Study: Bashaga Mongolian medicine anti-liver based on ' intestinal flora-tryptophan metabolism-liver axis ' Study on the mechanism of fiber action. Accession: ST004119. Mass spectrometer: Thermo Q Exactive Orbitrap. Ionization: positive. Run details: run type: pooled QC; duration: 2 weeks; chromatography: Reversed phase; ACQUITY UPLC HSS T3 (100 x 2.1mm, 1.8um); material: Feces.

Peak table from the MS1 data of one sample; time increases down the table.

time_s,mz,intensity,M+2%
184,427.2808,6.9e5,-
184,498.2815,6.7e5,-
184,359.2294,6.5e5,-
184,234.1337,6.3e5,-
184,268.1661,6.1e5,-
184,313.1626,5.9e5,-
184,342.2027,5.2e5,-
184,311.1471,4.3e5,-
184,301.0858,3.9e5,-
184,212.1284,3.7e5,-
184,360.1921,3.2e5,-
184,345.1449,3.2e5,-
184,111.5222,3.1e5,-
186,114.0919,1.8e6,-
186,322.2017,1.4e6,-
186,158.0968,1.1e6,-
186,429.2967,1.1e6,-
186,239.1028,1.0e6,-
186,332.2182,8.3e5,-
186,285.1813,6.9e5,-
186,316.2231,6.9e5,-
186,362.2418,6.8e5,-
186,316.2127,5.1e5,-
186,289.1184,4.9e5,-
186,211.1443,4.6e5,-
186,323.1967,4.3e5,-
186,289.1550,3.9e5,-
186,325.1550,3.7e5,-
186,202.0865,3.6e5,-
186,241.1072,3.3e5,-
188,439.1867,2.4e6,-
188,225.1489,1.3e6,-
188,222.0764,1.3e6,-
188,382.1315,1.1e6,-
188,207.1384,1.1e6,-
188,375.1917,7.5e5,-
188,381.1913,5.8e5,-
188,383.9583,5.2e5,-
188,459.2127,3.8e5,-
188,380.2183,3.4e5,-
188,457.1978,2.7e5,-
188,347.1969,2.3e5,-
188,338.1964,2.3e5,-
188,376.2238,2.3e5,-
191,251.1645,1.9e6,-
191,333.1336,1.6e6,-
191,232.1911,1.2e6,-
191,243.1230,1.2e6,-
191,344.2545,1.1e6,-
191,315.1230,8.4e5,-
191,459.3451,6.5e5,-
191,178.0502,6.4e5,-
191,336.1920,6.3e5,-
191,283.1158,6.1e5,-
191,282.1338,6.0e5,-
191,393.2129,4.7e5,-
193,110.5223,1.4e6,-
193,173.1328,5.5e5,-
193,269.1369,5.2e5,-
193,150.0270,4.3e5,-
193,166.9910,4.2e5,-
193,227.1756,3.5e5,-
193,117.9600,2.2e5,-
195,336.2383,2.2e6,-
195,177.1277,1.9e6,-
195,637.2870,1.9e6,-
195,411.2859,1.8e6,-
195,267.1207,1.8e6,-
195,181.1226,1.6e6,-
195,144.1750,1.3e6,-
195,149.1328,1.0e6,-
195,378.2392,1.0e6,-
195,145.1014,9.7e5,-
195,149.0964,8.8e5,-
195,318.1816,6.2e5,-
195,254.0484,6.1e5,-
195,255.2111,5.6e5,-
195,409.2717,5.0e5,-
195,482.2868,4.4e5,-
195,195.9939,4.3e5,-
195,304.1909,3.1e5,-
195,405.2250,3.1e5,-
195,268.1547,3.0e5,-
197,462.2891,2.1e6,-
197,484.3023,1.8e6,-
197,466.2919,1.1e6,-
197,150.0586,9.1e5,-
197,225.1235,9.0e5,-
197,250.1805,8.6e5,-
197,167.1070,8.4e5,-
197,252.1597,8.4e5,-
197,153.0913,4.0e5,-
197,165.1277,3.7e5,-
197,457.3278,3.5e5,-
199,133.1015,2.2e6,-
199,423.7615,2.2e6,-
199,367.2200,1.8e6,-
199,164.5229,1.7e6,-
199,147.1171,1.2e6,-
199,717.4667,8.4e5,-
199,422.2290,7.6e5,-
199,286.2380,7.5e5,-
199,169.0763,7.2e5,-
199,324.0896,7.1e5,-
199,208.0971,5.6e5,-
199,328.0379,4.7e5,-
199,593.2967,4.5e5,-
199,107.0861,4.2e5,-
199,367.2485,3.5e5,-
199,667.2975,3.5e5,-
199,125.0601,3.4e5,-
199,155.1069,2.9e5,-
199,185.1176,2.8e5,-
199,155.9875,2.1e5,-
201,179.1069,2.4e6,-
201,225.1124,2.3e6,-
201,338.0688,1.9e6,-
201,287.0115,1.4e6,-
201,207.1018,1.2e6,-
201,119.0860,1.1e6,-
201,137.0963,9.3e5,-
201,165.0913,9.2e5,-
201,151.1121,8.6e5,-
201,209.1540,8.5e5,-
201,161.0964,8.5e5,-
201,266.1391,8.4e5,-
201,227.1645,8.2e5,-
201,260.2223,7.1e5,-
201,377.9545,6.8e5,-
201,175.1121,6.6e5,-
201,379.3062,6.6e5,-
201,223.1332,6.5e5,-
201,265.1438,6.3e5,-
201,520.8768,5.8e5,-
201,340.9284,5.6e5,-
201,265.1913,5.0e5,-
201,283.1544,4.9e5,-
201,189.0913,4.7e5,-
201,271.1543,4.7e5,-
201,155.9909,4.5e5,-
201,155.0705,4.2e5,-
201,163.1483,4.2e5,-
201,223.0968,3.9e5,-
201,117.0704,3.7e5,-
201,293.1862,3.5e5,-
201,433.3274,3.0e5,-
201,195.1747,2.8e5,-
201,262.1804,2.7e5,-
203,267.1594,2.6e6,-
203,203.1434,2.3e6,-
203,159.1171,1.8e6,-
203,394.2802,1.1e6,-
203,270.0425,1.1e6,-
203,196.0171,1.0e6,-
203,177.1641,8.3e5,-
203,566.9297,6.5e5,-
203,470.2655,5.9e5,-
203,195.1020,3.6e5,-
205,249.1488,2.3e6,-
205,450.2968,1.9e6,-
205,191.0818,1.8e6,-
205,651.3026,1.5e6,-
205,205.1591,9.6e5,-
205,231.1383,8.5e5,-
205,187.1484,8.0e5,-
205,255.1594,7.8e5,-
205,303.1707,7.6e5,-
205,341.1024,6.1e5,-
205,111.5223,4.3e5,-
205,290.1755,2.9e5,-
207,349.2377,2.3e6,-
207,234.2068,1.5e6,-
207,233.1288,1.5e6,-
207,390.2853,1.2e6,-
207,415.3182,1.1e6,-
207,331.1183,1.1e6,-
207,219.0655,1.1e6,-
207,241.1802,1.0e6,-
207,131.0859,1.0e6,-
207,365.1960,9.2e5,-
207,346.2591,8.3e5,-
207,175.0757,7.3e5,-
207,532.2695,6.0e5,-
207,484.2827,5.9e5,-
207,446.2949,5.6e5,-
207,175.1485,5.5e5,-
207,273.1239,5.5e5,-
207,191.1434,4.2e5,-
207,214.2168,3.7e5,-
207,217.1227,3.7e5,-
207,465.3218,3.3e5,-
209,226.1077,1.6e6,-
209,439.3174,1.3e6,-
209,313.2376,1.2e6,-
209,150.0917,1.0e6,-
209,237.1488,1.0e6,-
209,109.0229,9.6e5,-
209,349.2589,9.3e5,-
209,207.0656,9.3e5,-
209,371.2415,9.1e5,-
